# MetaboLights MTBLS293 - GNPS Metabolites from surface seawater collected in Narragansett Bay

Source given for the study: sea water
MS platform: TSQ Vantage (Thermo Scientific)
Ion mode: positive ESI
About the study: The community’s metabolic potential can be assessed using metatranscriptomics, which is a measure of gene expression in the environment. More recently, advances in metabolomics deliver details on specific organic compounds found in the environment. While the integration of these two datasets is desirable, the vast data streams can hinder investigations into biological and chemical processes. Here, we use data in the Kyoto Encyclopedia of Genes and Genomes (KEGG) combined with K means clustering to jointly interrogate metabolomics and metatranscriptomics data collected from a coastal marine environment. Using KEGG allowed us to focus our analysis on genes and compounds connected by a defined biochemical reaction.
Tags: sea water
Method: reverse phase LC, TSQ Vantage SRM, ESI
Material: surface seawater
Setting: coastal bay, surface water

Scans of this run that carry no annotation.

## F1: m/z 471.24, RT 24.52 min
- Abundant (>20%): 430.0392, 453.1453, 217.9657
- Less abundant (5-20%): 384.2110, 264.3216, 387.1979, 176.9416, 452.1259, 435.3757, 195.0156, 447.8020, 454.2472, 457.1365, 259.0653, 276.9737, 368.2788, 462.0552, 234.1426, 274.9504, 403.0665, 446.8303, 267.2468, 417.7607, 219.0362, 192.8865, 301.9306, 358.3419, 251.1778

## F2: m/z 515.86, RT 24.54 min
- Abundant (>20%): 506.9933, 449.2996, 497.6079, 409.7604
- Less abundant (5-20%): 386.2153, 473.1399, 361.8048, 498.2156, 433.7230, 470.0606, 390.1980, 434.4806, 488.2585, 404.3628, 332.0876, 453.1136, 430.1527, 229.0430, 227.0326
- Low abundance (<5%): 486.5440, 472.3600, 266.1998, 499.3614, 174.9498, 469.2075, 448.1346, 176.1909, 473.8831

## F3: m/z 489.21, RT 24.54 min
- Abundant (>20%): 395.2130, 225.1469, 471.1835, 417.2485, 226.1769, 382.7198, 396.2237, 443.2805, 326.2420
- Less abundant (5-20%): 406.2811, 470.4003, 155.0455, 344.1308, 460.4327, 380.8473, 479.4954, 461.6786, 169.1772, 439.2404, 276.0872, 457.2839, 157.1420, 453.0285, 316.9613, 406.9471, 465.1925, 314.3694, 309.0674

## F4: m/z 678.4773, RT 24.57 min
- Abundant (>20%): 661.2405
- Less abundant (5-20%): 617.1100, 580.5981, 618.9710, 335.2446, 644.6064, 659.6493, 607.2834, 518.0171, 621.4163, 618.3171, 365.9239, 660.2570, 578.3336, 573.6227, 394.2684, 498.3683
- Low abundance (<5%): 341.2966, 436.5102, 545.1719, 527.0782, 560.4075, 551.3758, 504.5004, 294.2036, 316.7014, 558.2007, 235.2921

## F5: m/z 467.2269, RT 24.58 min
- Abundant (>20%): 395.2548, 300.2069, 449.2190, 407.4374, 421.2026, 450.0416, 230.1737, 232.2561
- Less abundant (5-20%): 406.4279, 388.2223, 195.0687, 346.1793, 391.2668, 439.1240, 421.9782, 353.0653, 325.2803, 345.3205, 428.7643, 339.2950, 322.8663, 355.0450, 411.2052, 425.1225, 319.0424, 267.2851, 228.1131, 165.1133

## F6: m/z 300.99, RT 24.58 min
- Abundant (>20%): 165.9198, 253.9788, 255.2145, 245.0536
- Less abundant (5-20%): 282.2007, 283.2289, 213.2322, 258.1194, 268.9958, 246.1320, 167.0504, 204.8379, 173.0629, 268.2157, 227.0604, 197.9763, 258.9973, 244.0327, 256.2728, 189.1763, 134.9685
- Low abundance (<5%): 233.2002, 284.2162, 240.1855, 176.0719, 217.0060, 243.1210, 285.1742

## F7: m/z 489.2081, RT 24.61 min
- Abundant (>20%): 226.0953, 445.2718, 471.3463, 212.1232, 225.0707, 431.2512, 432.4099, 396.2045, 260.1959, 384.2473
- Less abundant (5-20%): 161.1387, 305.2606, 434.9914, 412.4100, 319.1446, 231.1511, 372.1425, 472.3198, 251.2637, 297.1139, 273.2797, 170.1179, 306.1635, 168.9094, 282.1068, 430.2116, 395.2201, 327.1130

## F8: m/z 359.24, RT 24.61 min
- Abundant (>20%): 341.1501, 317.8970, 251.2578, 276.2124, 299.0526, 247.1295
- Less abundant (5-20%): 189.2058, 260.3216, 342.1475, 237.2992, 200.1253, 316.9950, 116.8663, 277.1634, 313.0661, 199.0062, 309.1546, 141.0517, 242.2592, 166.9702, 193.1159, 248.0381, 327.0323
- Low abundance (<5%): 328.0796, 241.0292, 238.9213, 278.7782, 267.2544

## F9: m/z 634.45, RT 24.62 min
- Abundant (>20%): 617.2389, 616.3831
- Less abundant (5-20%): 492.9740, 592.0681, 291.0874, 575.4619, 485.3173, 529.1031, 409.0583, 403.1665, 453.3844, 335.1336, 497.1703
- Low abundance (<5%): 591.3461, 253.2538, 343.3358, 573.7039, 419.1630, 397.3403, 450.1175, 498.9480, 333.3198, 407.0805, 437.1263, 599.1616, 207.8335, 396.6596, 217.0648

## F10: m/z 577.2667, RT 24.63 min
- Abundant (>20%): 559.1763, 351.2214
- Less abundant (5-20%): 241.1002, 259.2277
- Low abundance (<5%): 375.2786, 333.3301, 541.0624, 349.1840, 485.3024

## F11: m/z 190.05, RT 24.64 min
- Abundant (>20%): 148.9461
- Less abundant (5-20%): 67.9235, 173.0421, 150.1355
- Low abundance (<5%): 161.0792, 131.9892, 132.9588, 171.0969

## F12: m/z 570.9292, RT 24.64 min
- Abundant (>20%): 318.8861, 316.9575
- Less abundant (5-20%): 317.8816, 359.8753
- Low abundance (<5%): 534.4441, 357.7433, 421.4596, 526.8638, 411.3467, 504.7853, 526.0552, 484.8416, 527.7245, 436.4998, 440.7575, 501.2600

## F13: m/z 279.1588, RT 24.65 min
- Abundant (>20%): 205.8330, 204.9071
- Less abundant (5-20%): 150.0185, 148.9918, 224.0283
- Low abundance (<5%): 262.2169, 201.0030, 263.2589, 202.1693, 252.2105, 166.8844, 234.2106, 220.0447

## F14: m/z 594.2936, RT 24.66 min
- Abundant (>20%): 559.1259, 577.1046
- Less abundant (5-20%): 259.3008, 351.3792, 576.0358, 509.2723, 511.4009
- Low abundance (<5%): 513.4429, 533.4982, 530.9044, 243.2321, 275.2977, 547.4839, 575.3889, 551.4275, 512.1882, 373.3195, 485.2643, 316.0844, 408.8640, 523.3199, 565.5821, 524.9243, 227.1465

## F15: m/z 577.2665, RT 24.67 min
- Abundant (>20%): 560.2384, 559.1953, 351.1689, 352.2345
- Less abundant (5-20%): 259.2251, 241.2936, 542.2379, 260.2265, 276.8389, 349.0044, 242.0952
- Low abundance (<5%): 522.5333, 248.1659, 498.2944, 289.3438, 334.1610, 543.4308, 461.7429, 175.1194, 519.1671, 249.2542, 231.1579, 307.3214, 487.1742, 355.0500, 345.2123

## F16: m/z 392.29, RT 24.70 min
- Abundant (>20%): 148.9567, 150.0824, 279.9128
- Less abundant (5-20%): 351.3025, 278.9701, 167.8573, 166.7910, 261.8456
- Low abundance (<5%): 308.3615, 241.0311, 368.8151, 356.0052, 260.7596, 320.8653, 261.2771, 323.2189, 249.0639, 333.3333, 375.2330, 311.0961, 306.3705, 268.1720, 276.7823, 328.1947

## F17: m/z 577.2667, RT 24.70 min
- Abundant (>20%): 301.1402, 561.2988
- Less abundant (5-20%): 394.0311, 353.0266, 560.2131, 516.2459, 413.1139, 415.4892, 435.3048, 240.9703, 496.3049, 525.8254, 457.2540, 521.3878, 351.2961, 462.3289, 545.5953, 562.6234
- Low abundance (<5%): 260.2520, 259.0094, 453.4495, 261.0734, 552.2846, 429.7824, 542.6730, 533.0461

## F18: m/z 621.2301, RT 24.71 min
- Abundant (>20%): 270.8133, 603.3231, 541.3161, 602.7708, 345.0868, 575.3726, 545.1746, 543.2441, 567.0580
- Less abundant (5-20%): 488.5359, 198.7821, 505.4760, 563.4562, 342.9234, 561.2828, 369.3993, 320.8643, 289.0282, 496.9509, 549.0293, 520.0584, 473.1974, 363.2140
- Low abundance (<5%): 206.9167, 434.8333, 452.5000, 475.3333

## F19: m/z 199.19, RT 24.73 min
- Abundant (>20%): 181.1321, 157.0929, 81.0080, 170.9873, 96.9559, 82.8756, 98.0414
- Less abundant (5-20%): 110.9772, 184.0744, 153.1331, 94.0175, 141.1188, 181.9390, 96.0037, 129.1403, 158.0713, 121.0959, 177.9910, 107.9286, 143.0785, 69.0453, 116.9263, 165.9484, 93.0396, 114.0944, 109.0589, 101.0434, 86.9934

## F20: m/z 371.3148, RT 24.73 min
- Abundant (>20%): 259.0469, 146.9217, 240.9192, 128.9478, 353.2318
- Less abundant (5-20%): 111.0503, 335.2155, 354.0780, 329.2245, 196.8418, 315.1885, 339.2921, 350.0350
- Low abundance (<5%): 330.0097, 307.9016, 239.1862, 343.1530, 288.8221, 285.2509, 327.2824, 240.2512, 236.1460, 326.1443, 292.2825, 350.9196, 278.9524

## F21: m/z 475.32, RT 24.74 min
- Abundant (>20%): 457.3372, 414.3095, 432.3417, 458.4405, 431.6866, 415.3020, 456.5256
- Less abundant (5-20%): 369.3628, 355.2848, 219.0410, 335.9870, 327.3226, 445.6797, 445.0714, 460.4359, 433.3616, 239.2261, 233.0186, 388.1223, 394.2578, 430.4810, 192.8679, 411.9481, 205.0152, 290.1490, 415.9943
- Low abundance (<5%): 465.0294, 399.4873

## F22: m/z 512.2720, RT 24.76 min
- Abundant (>20%): 495.1980, 467.4417, 345.3361, 355.3114, 466.2044, 274.3414
- Less abundant (5-20%): 494.0479, 452.2262, 262.0830, 496.7858, 383.1413, 477.4291, 185.1004, 484.3686, 327.3696, 334.0092, 365.9865, 434.1089, 495.9579, 329.2728, 319.2173, 413.2093
- Low abundance (<5%): 342.2160, 192.0833, 340.0833, 350.4167, 328.3333, 258.0833

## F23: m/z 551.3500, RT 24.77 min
- Abundant (>20%): 465.3763, 491.1443, 533.3712, 425.1592, 492.5517, 478.9209
- Less abundant (5-20%): 469.1015, 214.9587, 519.2256, 446.9315, 498.3939, 466.1598, 301.2840, 431.5278, 512.4445, 376.3306, 288.0931, 303.1956, 344.0128, 377.3750, 522.3613, 223.1961, 163.0493
- Low abundance (<5%): 243.2085, 439.2155, 259.3087, 495.2892

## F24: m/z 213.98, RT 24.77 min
- Abundant (>20%): 172.9488, 171.1037, 195.1442
- Less abundant (5-20%): 171.8851, 196.1535, 157.9547, 87.9394, 206.0231, 185.1353, 118.9437, 170.1040
- Low abundance (<5%): 115.1040, 163.1373, 93.9185, 196.9261, 130.1449, 131.1304, 125.1523, 107.0334, 177.0902, 139.9926, 142.0370, 157.0311

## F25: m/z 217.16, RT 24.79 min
- Abundant (>20%): 199.0544, 176.0289, 157.0295, 175.0314, 189.2243, 185.0534
- Less abundant (5-20%): 143.0581, 128.9743, 118.9792, 171.0661, 133.0593, 161.1571, 148.9840, 80.9745, 121.0399, 147.0850, 174.1307, 96.8690, 135.0908, 173.0568, 106.9587, 131.0973
- Low abundance (<5%): 94.9749, 139.1014, 144.9757, 126.9624, 69.0000, 201.9041

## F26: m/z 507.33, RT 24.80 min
- Abundant (>20%): 381.1775, 421.4426, 382.3412, 243.2706, 435.4243, 489.5139, 227.2685, 422.0956
- Less abundant (5-20%): 320.9453, 462.4149, 311.0438, 319.1833, 288.2139, 391.0427, 407.2298, 493.4466, 449.0284, 186.0504, 491.2299, 461.8681, 460.8660, 417.4456, 447.3981, 356.3432, 443.4494, 450.2303, 317.0673, 215.1187

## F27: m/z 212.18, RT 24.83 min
- Abundant (>20%): 170.0764
- Less abundant (5-20%): 152.1037
- Low abundance (<5%): 194.2157, 119.0261

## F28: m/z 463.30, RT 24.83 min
- Abundant (>20%): 337.1617, 377.1574, 199.1132
- Less abundant (5-20%): 378.2196, 380.2464, 215.0941, 400.1679, 338.1205, 356.2347, 446.0940, 385.3216, 325.1149, 419.0807, 383.0627, 403.0438, 179.0867, 272.1433
- Low abundance (<5%): 271.1744, 347.3415, 312.2582, 381.4311, 287.3468, 422.2997, 168.0720, 235.1514, 444.3596, 445.3954, 362.1429

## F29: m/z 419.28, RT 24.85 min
- Abundant (>20%): 293.2097, 401.1617
- Less abundant (5-20%): 332.9839, 375.2289, 155.0916, 363.1527, 401.8578, 294.2305, 171.0493, 260.0858, 336.7642, 350.1374, 221.9380, 395.9973
- Low abundance (<5%): 355.4245, 360.3882, 312.1826, 274.8220, 292.1400, 404.0722, 199.0108, 163.0140, 313.3611, 389.4509, 347.2469, 381.4120, 332.1657, 417.0819

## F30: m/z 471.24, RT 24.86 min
- Abundant (>20%): 217.8913, 429.9774, 447.8831
- Less abundant (5-20%): 358.1345, 453.0255, 388.2044, 425.0524, 310.2336, 399.1629, 359.0013, 335.0332, 309.0793, 462.3878, 421.5114, 411.3359, 367.4314, 454.2426
- Low abundance (<5%): 456.0792, 402.8944, 434.9529, 306.9861, 308.0192, 402.2422, 150.8969, 360.1767, 450.9818, 410.4120, 241.1378

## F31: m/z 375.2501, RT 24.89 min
- Abundant (>20%): 213.0815, 248.8405, 358.1970, 292.2815, 289.0958, 294.3610, 332.1570, 269.2317, 288.3559, 303.1816
- Less abundant (5-20%): 266.9031, 171.0049, 239.2051, 315.1025, 249.9819, 339.2986, 340.2672, 209.2046, 297.3053, 149.0198, 138.1614, 334.3971, 291.0857, 317.2913, 328.9133, 173.0917, 258.9925, 248.2919

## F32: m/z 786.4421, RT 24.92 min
- Abundant (>20%): 715.4773, 733.1091, 607.3151, 751.3889, 558.2816, 687.3839, 744.7004, 769.3391, 509.1264
- Less abundant (5-20%): 589.4036, 457.3675, 749.5760, 680.3395, 529.1550, 553.3060, 697.3243, 533.5355, 628.7806, 733.6503, 502.4479, 483.1963, 289.1045, 671.2766, 750.8054, 313.3030, 615.3835
- Low abundance (<5%): 679.7895, 732.5834

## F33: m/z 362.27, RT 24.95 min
- Abundant (>20%): 250.0120, 344.1060
- Less abundant (5-20%): 320.8390, 306.1728, 344.7092, 305.2673, 320.2333, 321.7942, 333.1353, 200.1477, 256.0956
- Low abundance (<5%): 304.1241, 347.9333, 278.2531, 347.1715, 303.1435, 247.3073, 280.2784, 251.2152, 266.3046, 212.9771, 168.0544, 227.0244, 308.1750, 290.1208, 273.0914, 221.2486, 334.8631

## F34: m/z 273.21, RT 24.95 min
- Abundant (>20%): 241.0707, 199.0508
- Less abundant (5-20%): 259.0139, 217.0521, 228.0004, 255.1025, 185.0686
- Low abundance (<5%): 245.1345, 230.9026, 161.0081, 213.1835

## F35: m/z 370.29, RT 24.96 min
- Abundant (>20%): 227.0499, 352.9146
- Less abundant (5-20%): 328.0354, 352.1014
- Low abundance (<5%): 265.1090, 327.0100, 351.3455, 254.8875, 340.3890

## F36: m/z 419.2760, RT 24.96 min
- Abundant (>20%): 293.0774, 294.0867
- Less abundant (5-20%): 333.1490, 170.9680
- Low abundance (<5%): 292.1410, 334.1710, 154.8791, 375.1813, 335.1213, 211.2562

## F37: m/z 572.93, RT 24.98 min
- Abundant (>20%): 318.8651, 316.8869
- Less abundant (5-20%): 317.9031
- Low abundance (<5%): 554.1580, 511.2719, 459.2953, 467.0203, 421.3785, 466.4621, 555.0350, 415.4272, 556.2186, 397.2788, 526.1394

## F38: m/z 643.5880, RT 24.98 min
- Abundant (>20%): 515.7003, 607.8661, 346.3217, 615.2856, 482.4132, 599.2185, 507.1646, 389.9788, 331.2470, 574.8967, 213.1383, 449.2053, 575.5313, 583.3648, 275.9121, 561.4090, 215.0036, 492.5358
- Less abundant (5-20%): 339.1191, 556.5247, 590.7949, 280.2078, 613.5408, 376.4167

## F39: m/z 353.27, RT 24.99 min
- Abundant (>20%): 295.1761, 227.0982, 335.0992, 309.2840, 272.2230, 339.4222, 285.2257, 336.1650, 269.2462, 317.0106
- Less abundant (5-20%): 321.1042, 187.0846, 137.0026, 300.1465, 308.3436, 297.0481, 216.9261, 135.0018, 193.0984, 344.1511, 301.2816, 267.0830, 263.0635, 266.2446, 311.1626, 185.2055, 172.9922, 151.0336

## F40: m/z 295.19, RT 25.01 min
- Abundant (>20%): 277.2212, 217.0373, 245.1466, 253.1805, 200.9537, 254.0374, 226.9008
- Less abundant (5-20%): 149.0645, 207.1777, 211.0890, 280.0615, 237.1815, 267.2762, 186.7780, 243.1198, 221.8381, 189.0354, 249.0688, 174.9415, 208.0550, 259.0634, 199.0797, 135.0976, 158.9242, 274.2357, 106.9743, 179.0465, 223.2823

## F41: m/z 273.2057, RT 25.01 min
- Abundant (>20%): 242.0169, 167.9046, 200.0736
- Less abundant (5-20%): 199.1069, 259.9996, 241.1079, 259.1833
- Low abundance (<5%): 186.0089, 217.0592, 228.9564, 218.1652, 185.1862, 232.0142, 256.2021

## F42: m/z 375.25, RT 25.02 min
- Abundant (>20%): 249.0873, 250.0561
- Less abundant (5-20%): 248.2275, 334.1814, 126.9982, 358.2053
- Low abundance (<5%): 294.2794, 289.3131, 318.0275, 260.0480, 228.1656, 250.7465, 317.0486, 357.2597, 341.0680, 358.9106, 273.8250, 213.0110, 246.0719, 270.3338, 139.0492, 155.9546, 300.0693, 329.9799, 273.2006

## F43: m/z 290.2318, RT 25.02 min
- Abundant (>20%): 273.0251, 272.0128
- Less abundant (5-20%): 231.1749, 207.9865, 229.0590
- Low abundance (<5%): 249.0654, 220.1971, 192.9504, 163.9068, 251.9070, 196.9518, 120.9255, 262.0686, 190.1107, 158.8834, 161.1943, 274.0461, 222.1240, 259.8723

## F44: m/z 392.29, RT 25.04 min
- Abundant (>20%): 148.9411, 150.0846, 280.0644, 279.0927
- Less abundant (5-20%): 167.0071, 374.2227, 351.0677, 261.7489, 364.2308, 168.0120, 260.9805
- Low abundance (<5%): 374.9392, 346.1724, 271.3042, 380.7842, 299.2221, 341.9949, 319.0326, 350.2405, 313.1190, 224.7860, 285.0765, 356.2828, 353.6990

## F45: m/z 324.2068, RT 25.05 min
- Abundant (>20%): 269.1665, 268.2142
- Less abundant (5-20%): 307.2287
- Low abundance (<5%): 213.0960, 237.1267

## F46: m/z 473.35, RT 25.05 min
- Abundant (>20%): 413.2482, 431.3666, 311.2095, 430.8596, 455.3040
- Less abundant (5-20%): 392.4810, 394.2395, 402.4606
- Low abundance (<5%): 399.3957, 245.0494, 357.3372, 343.2491, 445.3038, 366.8869, 469.1399, 269.1409, 431.9904, 413.8614, 219.0603, 244.1160

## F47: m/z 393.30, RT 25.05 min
- Abundant (>20%): 148.9484, 375.2983, 281.0992, 149.9495, 151.1012, 244.1842
- Less abundant (5-20%): 231.2566, 233.0592, 133.9067, 347.3021, 279.7519, 167.9606, 325.1385, 242.1347, 308.9195, 322.2634, 311.0399, 257.0649, 237.0348, 138.9070, 204.8994, 189.2055, 221.1708, 255.7916, 375.9504, 238.1948, 283.9845, 225.1715

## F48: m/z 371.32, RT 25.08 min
- Abundant (>20%): 259.0960, 128.9041, 146.8876, 228.1457, 227.0474, 353.8965, 353.2216, 240.7919
- Less abundant (5-20%): 110.9572, 220.1502, 286.0631, 311.1241, 329.0749
- Low abundance (<5%): 149.0827, 260.2480, 210.9969, 309.2477, 352.0646, 166.0753, 342.2057, 235.1109, 256.1965, 232.1513, 177.1622, 139.0462

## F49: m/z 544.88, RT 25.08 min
- Abundant (>20%): 526.2226, 503.2915, 506.8724, 527.3781, 294.7104, 384.1988, 526.8654, 499.1716, 536.1156, 324.2734, 530.1414, 445.1450, 352.7788
- Less abundant (5-20%): 462.0295, 485.3647, 509.0312, 341.2614, 391.0518, 431.0671, 382.3532, 467.3837, 397.3655, 515.9532, 538.4457, 486.8195, 536.6654, 513.1172, 520.0976

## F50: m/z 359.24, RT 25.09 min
- Abundant (>20%): 341.2167, 317.9509
- Less abundant (5-20%): 233.1269, 278.1766, 277.3453, 313.0361, 331.0791, 287.0824, 276.2188, 200.9423, 290.8950, 245.1795, 301.2539, 316.1971, 317.0743, 303.1433, 344.1339, 315.3187
- Low abundance (<5%): 329.8622, 319.0583, 285.1743, 117.8658, 184.9535, 324.3614, 320.7023, 132.8368, 253.1329, 314.1095

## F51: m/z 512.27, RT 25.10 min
- Abundant (>20%): 494.1683, 502.7655, 345.2668, 336.3318, 495.4075, 401.7853, 480.4514, 435.2185
- Less abundant (5-20%): 433.0103, 355.8445, 375.7043, 470.7869, 366.2589, 467.4496, 429.3695, 429.9124, 301.2884, 175.0729, 282.9529, 448.4164, 353.9636, 289.0459, 373.9523, 416.1084, 344.2722, 406.4441, 477.2274, 234.2821
